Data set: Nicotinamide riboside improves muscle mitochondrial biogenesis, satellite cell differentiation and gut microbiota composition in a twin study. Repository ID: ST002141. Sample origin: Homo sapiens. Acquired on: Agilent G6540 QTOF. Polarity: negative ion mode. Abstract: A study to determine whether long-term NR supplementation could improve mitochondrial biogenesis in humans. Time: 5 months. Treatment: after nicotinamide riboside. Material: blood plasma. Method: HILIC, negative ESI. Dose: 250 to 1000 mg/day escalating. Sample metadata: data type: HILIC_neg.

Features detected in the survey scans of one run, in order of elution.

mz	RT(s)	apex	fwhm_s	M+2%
983.012	27	9.9e2	22	-
1045.009	27	9.7e2	13	-
707.004	27	1.4e3	37	-
328.997	27	1.4e3	4	-
212.991	27	1.4e3	6	-
777.009	27	1.3e3	7	-
675.003	27	1.3e3	35	-
242.988	27	1.3e3	10	-
787.004	27	1.3e3	61	-
749.007	27	1.3e3	13	-
823.010	27	1.3e3	3	-
727.003	27	1.3e3	31	-
846.998	27	1.2e3	10	-
837.010	27	1.2e3	3	-
817.007	27	1.2e3	17	-
843.007	27	1.2e3	28	-
831.010	27	1.1e3	18	-
839.004	27	1.1e3	20	-
871.003	27	1.1e3	19	-
238.995	27	1.1e3	14	-
821.006	27	1.1e3	15	-
204.992	27	1.0e3	7	-
865.004	27	1.0e3	5	-
993.011	27	9.9e2	14	-
901.010	27	9.8e2	30	-
875.009	27	9.7e2	18	-
969.010	27	9.2e2	40	-
921.007	27	9.2e2	15	-
929.009	27	9.1e2	26	-
949.006	27	9.0e2	40	-
747.003	28	1.4e3	17	-
711.002	28	1.4e3	37	-
280.987	28	1.4e3	17	-
803.003	28	1.4e3	20	-
819.008	28	1.4e3	42	-
577.003	28	1.4e3	12	-
883.011	28	1.4e3	12	-
556.999	28	1.3e3	5	-
755.005	28	1.3e3	24	-
781.011	28	1.3e3	4	-
735.001	28	1.3e3	29	-
289.006	28	1.3e3	6	-
771.003	28	1.1e3	35	-
863.004	28	1.1e3	19	-
833.002	28	1.0e3	28	-
913.008	28	1.0e3	32	-
975.011	28	9.9e2	26	-
977.009	28	9.8e2	9	-
1001.010	28	9.7e2	39	-
1009.014	28	9.3e2	23	-
963.008	28	9.2e2	10	-
1015.010	28	9.2e2	7	-
945.004	28	9.0e2	21	-
460.998	29	1.4e3	65	-
801.006	29	1.4e3	13	-
620.998	29	1.3e3	28	-
743.013	29	1.3e3	4	-
721.009	29	1.2e3	4	-
821.012	29	1.2e3	10	-
807.006	29	1.2e3	24	-
224.997	29	1.1e3	5	-
1013.016	29	1.1e3	5	-
953.008	29	1.0e3	6	-
889.007	29	9.8e2	20	-
961.009	29	9.7e2	24	-
392.989	29	1.4e3	15	-
759.007	29	1.3e3	9	-
1023.011	29	9.5e2	9	-
1075.007	29	9.3e2	9	-
1031.009	29	9.3e2	10	-
867.006	31	1.3e3	23	-
671.001	31	1.4e3	25	-
765.005	31	1.2e3	37	-
943.020	31	9.8e2	4	-
933.010	31	9.6e2	32	-
747.007	32	1.3e3	18	-
857.005	32	1.3e3	34	-
823.004	32	1.0e3	37	-
596.995	32	1.0e3	4	-
700.997	32	1.3e3	8	-
574.996	32	1.2e3	9	-
635.006	32	1.1e3	4	-
895.004	32	9.3e2	8	-
498.994	33	1.2e3	5	-
877.016	33	1.0e3	8	-
796.995	33	9.6e2	5	-
721.006	33	9.4e2	10	-
803.013	33	8.8e2	4	-
638.996	34	1.2e3	21	-
763.004	34	1.2e3	24	-
620.992	34	1.1e3	5	-
676.996	34	1.3e3	6	-
286.979	35	1.3e3	6	-
360.995	35	1.3e3	13	-
789.003	35	1.2e3	35	-
634.998	36	1.2e3	15	-
971.005	37	8.9e2	13	-
773.006	37	1.1e3	32	-
759.001	37	9.4e2	4	-
925.015	38	9.8e2	12	-
1007.010	38	9.4e2	35	-
871.010	38	8.9e2	20	-
186.104	38	1.4e3	35	-
579.000	38	1.4e3	29	-
622.994	38	1.2e3	5	-
298.997	38	1.2e3	23	-
679.011	38	1.2e3	11	-
921.009	38	9.9e2	12	-
880.998	38	9.8e2	4	-
830.998	38	9.1e2	4	-
462.997	39	1.4e3	18	-
392.988	39	1.3e3	6	-
476.991	39	1.3e3	4	-
669.006	39	1.3e3	12	-
639.006	39	1.1e3	6	-
829.007	39	1.0e3	32	-
753.011	39	9.4e2	6	-
571.001	40	1.4e3	23	-
442.990	40	1.4e3	9	-
364.992	40	1.3e3	12	-
657.002	40	1.3e3	21	-
286.993	40	1.3e3	7	-
542.993	40	1.3e3	17	-
310.994	40	1.3e3	16	-
330.991	40	1.3e3	12	-
635.005	40	1.2e3	6	-
282.999	40	1.1e3	9	-
588.995	40	1.1e3	7	-
252.988	40	1.1e3	3	-
780.999	40	1.0e3	12	-
837.014	40	9.6e2	10	-
887.016	40	9.4e2	9	-
176.999	40	8.9e2	3	-
304.995	40	1.4e3	6	-
242.987	40	1.3e3	7	-
520.996	40	1.3e3	21	-
444.997	40	1.3e3	6	-
256.990	40	1.3e3	4	-
248.995	40	1.3e3	6	-
643.002	40	1.3e3	32	-
695.003	40	1.3e3	34	-
709.002	40	1.2e3	28	-
280.992	40	1.1e3	9	-
254.990	40	1.1e3	11	-
689.003	40	1.1e3	12	-
757.007	40	9.6e2	19	-
280.985	41	1.4e3	6	-
667.000	41	1.3e3	29	-
131.072	41	9.7e2	5	-
577.000	42	1.4e3	21	-
274.991	42	1.4e3	25	-
352.994	42	1.3e3	23	-
224.998	42	1.3e3	9	-
272.998	42	1.2e3	5	-
278.990	42	1.1e3	36	-
360.990	42	1.1e3	13	-
855.013	42	1.1e3	4	-
785.011	42	9.8e2	6	-
570.995	42	1.3e3	7	-
727.005	42	1.1e3	13	-
863.011	42	8.8e2	9	-
559.000	43	1.4e3	12	-
877.004	43	1.0e3	31	-
939.011	43	8.8e2	18	-
446.992	43	1.4e3	5	-
180.878	43	1.4e3	7	-
622.992	43	1.3e3	4	-
759.005	43	1.1e3	15	-
793.006	43	1.0e3	21	-
340.995	44	1.4e3	4	-
304.986	44	1.1e3	4	-
542.999	45	1.1e3	15	-
438.993	45	1.0e3	6	-
460.991	45	9.2e2	4	-
545.000	46	1.2e3	10	-
792.532	46	1.1e3	7	-
378.991	46	1.1e3	10	-
815.007	46	9.6e2	17	-
889.010	46	9.5e2	12	-
204.067	46	8.9e2	4	-
384.991	46	1.3e3	9	-
481.002	47	1.3e3	6	-
602.998	47	1.2e3	15	-
838.998	47	9.6e2	2	-
911.005	47	9.0e2	12	-
256.991	48	9.5e2	6	-
705.003	48	9.4e2	10	-
647.009	48	8.9e2	8	-
354.991	48	1.3e3	7	-
218.990	48	1.3e3	12	-
422.996	48	1.3e3	6	-
687.004	48	1.1e3	36	-
446.996	48	1.1e3	13	-
895.006	48	9.8e2	21	-
328.998	48	9.1e2	13	-
891.004	48	8.7e2	8	-
444.993	49	1.2e3	12	-
588.994	49	1.1e3	6	-
701.005	49	1.0e3	16	-
272.995	49	1.0e3	8	-
298.993	49	9.0e2	7	-
584.993	50	1.1e3	7	-
919.004	50	8.9e2	20	-
356.992	51	1.3e3	7	-
603.004	51	9.3e2	4	-
496.993	51	1.2e3	10	-
306.994	51	1.2e3	10	-
312.995	52	1.0e3	5	-
777.003	52	1.0e3	14	-
286.989	52	8.9e2	6	-
577.003	53	9.3e2	4	-
310.992	53	9.0e2	14	-
226.992	54	1.4e3	10	-
342.994	54	1.2e3	7	-
658.999	54	1.1e3	12	-
669.011	54	9.0e2	5	-
821.008	54	8.8e2	18	-
430.992	54	1.1e3	6	-
814.995	54	9.1e2	8	-
601.002	55	1.3e3	6	-
805.006	55	1.2e3	7	-
291.003	55	1.1e3	9	-
879.004	55	9.2e2	23	-
927.009	55	9.2e2	15	-
825.000	55	9.1e2	9	-
572.997	56	1.4e3	28	-
368.989	56	1.3e3	8	-
739.003	56	1.2e3	37	-
803.009	56	1.1e3	31	-
811.014	56	9.9e2	7	-
865.003	56	9.2e2	23	-
815.552	56	1.2e3	5	-
378.998	56	1.2e3	6	-
298.996	56	1.1e3	6	-
478.992	56	9.9e2	7	-
746.551	56	9.2e2	7	-
844.999	56	9.1e2	22	-
342.984	57	1.3e3	5	-
436.992	57	1.3e3	10	-
256.989	57	8.9e2	4	-
362.993	57	1.3e3	14	-
743.005	57	1.2e3	15	-
832.999	57	1.2e3	21	-
513.003	57	1.0e3	4	-
729.005	58	1.1e3	47	-
726.999	58	9.7e2	5	-
330.996	58	9.6e2	8	-
364.992	59	1.1e3	11	-
819.551	59	1.1e3	2	-
790.566	59	1.0e3	2	-
577.005	59	1.0e3	2	-
668.999	60	1.0e3	14	-
616.999	60	1.3e3	48	-
332.998	60	1.3e3	13	-
494.990	60	1.2e3	4	-
180.990	61	1.4e3	15	-
330.992	61	1.4e3	9	-
296.997	61	1.3e3	31	-
713.002	61	1.2e3	42	-
328.991	61	1.1e3	9	-
811.005	61	1.1e3	42	-
867.012	61	1.1e3	17	-
785.005	61	1.1e3	25	-
310.993	61	1.1e3	10	-
204.992	61	1.0e3	4	-
286.988	61	1.0e3	3	-
722.996	61	9.9e2	18	-
853.007	61	9.6e2	46	-
989.009	61	9.5e2	23	-
839.010	61	9.4e2	15	-
661.003	62	1.4e3	15	-
677.005	62	1.4e3	13	-
176.998	62	1.4e3	5	-
983.001	62	1.3e3	4	-
298.991	62	1.3e3	11	-
446.999	62	1.3e3	9	-
577.000	62	1.3e3	5	-
236.995	62	1.3e3	6	-
582.999	62	1.3e3	24	-
614.999	62	1.3e3	86	-
634.999	62	1.3e3	15	-
705.001	62	1.3e3	16	-
633.001	62	1.3e3	22	-
589.000	62	1.2e3	51	-
759.010	62	1.2e3	20	-
639.005	62	1.2e3	18	-
727.010	62	1.2e3	8	-
753.005	62	1.2e3	27	-
757.009	62	1.2e3	8	-
731.004	62	1.2e3	56	-
511.000	62	1.1e3	21	-
741.003	62	1.1e3	62	-
755.004	62	1.1e3	40	-
817.009	62	1.1e3	24	-
659.000	62	1.1e3	18	-
871.010	62	1.1e3	13	-
94.995	62	1.0e3	12	-
831.010	62	1.0e3	5	-
849.007	62	9.8e2	18	-
155.874	62	9.7e2	16	-
855.005	62	9.7e2	35	-
813.007	62	9.7e2	33	-
897.006	62	9.6e2	17	-
815.008	62	9.4e2	10	-
873.012	62	8.9e2	7	-
1035.007	62	8.8e2	23	-
697.004	62	1.4e3	50	-
414.999	62	1.4e3	10	-
412.997	62	1.4e3	24	-
572.996	62	1.4e3	78	-
637.002	62	1.4e3	35	-
486.998	62	1.4e3	34	-
212.993	62	1.4e3	6	-
430.998	62	1.4e3	7	-
709.001	62	1.4e3	9	-
224.996	62	1.4e3	9	-
550.998	62	1.3e3	49	-
719.004	62	1.3e3	42	-
665.004	62	1.3e3	18	-
620.999	62	1.3e3	70	-
689.003	62	1.3e3	16	-
575.000	62	1.3e3	30	-
669.007	62	1.3e3	4	-
901.007	62	1.3e3	15	-
600.999	62	1.3e3	23	-
282.993	62	1.3e3	7	-
526.997	62	1.2e3	24	-
679.001	62	1.2e3	74	-
758.996	62	1.2e3	6	-
827.007	62	1.2e3	23	-
410.993	62	1.2e3	21	-
767.003	62	1.2e3	17	-
881.001	62	1.1e3	9	-
685.001	62	1.1e3	10	-
134.865	62	1.1e3	4	-
721.002	62	1.1e3	36	-
783.006	62	1.1e3	18	-
248.998	62	1.1e3	4	-
845.004	62	1.1e3	4	-
799.001	62	1.1e3	24	-
867.006	62	1.1e3	46	-
190.994	62	1.1e3	5	-
805.005	62	1.0e3	17	-
781.005	62	9.9e2	23	-
206.990	62	9.8e2	7	-
809.004	62	9.7e2	38	-
157.872	62	9.6e2	4	-
935.012	62	9.5e2	32	-
691.000	62	9.5e2	20	-
847.007	62	9.2e2	47	-
816.998	62	8.9e2	9	-
843.007	62	8.8e2	67	-
380.999	63	1.4e3	6	-
596.999	63	1.4e3	25	-
465.001	63	1.4e3	7	-
502.995	63	1.4e3	14	-
462.997	63	1.3e3	30	-
524.999	63	1.2e3	18	-
747.002	63	1.1e3	11	-
200.999	63	1.1e3	2	-
627.002	63	1.1e3	37	-
717.000	63	1.1e3	15	-
763.008	63	1.1e3	9	-
733.006	63	1.1e3	46	-
282.999	63	1.0e3	9	-
749.003	63	1.0e3	30	-
953.016	63	1.0e3	9	-
825.011	63	1.0e3	19	-
941.008	63	9.2e2	35	-
833.014	63	9.1e2	9	-
209.002	63	9.0e2	5	-
899.010	63	8.9e2	17	-
426.998	64	1.4e3	5	-
701.004	64	1.2e3	45	-
292.989	64	1.2e3	38	-
618.999	64	1.1e3	15	-
238.995	64	1.1e3	12	-
236.980	64	1.1e3	12	-
762.996	64	1.0e3	6	-
835.001	64	9.8e2	4	-
280.986	64	9.5e2	5	-
348.994	64	1.2e3	26	-
793.000	64	1.0e3	7	-
796.999	64	9.0e2	10	-
775.005	64	8.9e2	19	-
565.006	65	1.4e3	6	-
478.997	65	1.1e3	24	-
619.008	65	1.0e3	7	-
1033.995	65	9.9e2	34	-
725.003	65	9.7e2	13	-
638.997	65	9.6e2	9	-
839.004	65	9.6e2	6	-
734.999	66	1.0e3	18	-
668.994	66	1.0e3	4	-
638.404	67	1.2e3	2	-
671.001	67	1.0e3	34	-
338.994	67	1.3e3	6	-
272.996	67	9.4e2	13	-
646.996	67	9.2e2	5	-
789.008	67	9.0e2	18	-
